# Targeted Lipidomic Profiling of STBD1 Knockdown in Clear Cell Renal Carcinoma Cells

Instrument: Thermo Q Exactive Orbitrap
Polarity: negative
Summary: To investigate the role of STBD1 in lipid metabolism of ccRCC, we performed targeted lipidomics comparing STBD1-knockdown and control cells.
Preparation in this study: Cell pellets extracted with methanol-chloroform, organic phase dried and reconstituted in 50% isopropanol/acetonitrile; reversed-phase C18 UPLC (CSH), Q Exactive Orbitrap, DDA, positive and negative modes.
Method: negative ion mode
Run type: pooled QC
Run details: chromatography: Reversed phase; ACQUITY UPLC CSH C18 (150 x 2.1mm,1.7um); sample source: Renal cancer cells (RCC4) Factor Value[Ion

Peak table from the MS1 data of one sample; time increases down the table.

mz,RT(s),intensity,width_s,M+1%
229.108,965,2.0e4,287,-
1483.936,965,1.7e4,13,-
824.771,966,1.0e5,8,-
780.746,966,8.8e4,11,-
1545.996,966,7.0e4,8,87
1482.039,966,4.5e4,13,76
315.834,966,3.3e4,113,-
487.322,966,2.6e4,88,-
1484.939,966,2.5e4,7,-
1681.972,966,2.2e4,11,82
1671.941,966,1.8e4,10,-
212.785,966,1.7e4,54,-
212.911,966,1.7e4,15,-
552.121,966,1.6e4,65,-
489.278,966,1.5e4,75,-
1445.031,971,3.3e4,10,37
1418.011,973,4.6e4,10,59
1470.042,973,2.1e4,11,71
493.242,973,1.8e4,158,-
1094.918,976,1.0e5,8,74
229.874,976,4.4e4,165,-
1084.888,976,3.6e4,8,-
676.501,976,3.2e4,105,-
1120.933,978,1.1e5,6,67
381.280,978,4.1e4,258,-
1111.908,978,2.5e4,8,86
359.208,978,1.7e4,60,-
806.761,979,5.5e4,5,-
1432.027,981,1.9e5,10,92
1459.046,981,9.0e4,10,-
1407.014,981,3.7e4,10,50
1521.996,981,3.0e4,8,69
1548.012,981,1.9e4,11,-
1484.056,983,1.8e4,13,107
714.844,984,4.0e4,15,-
594.843,984,1.7e4,34,-
656.886,986,6.2e4,18,-
512.879,986,4.6e4,18,-
808.776,986,2.7e4,8,-
772.803,986,1.8e4,39,-
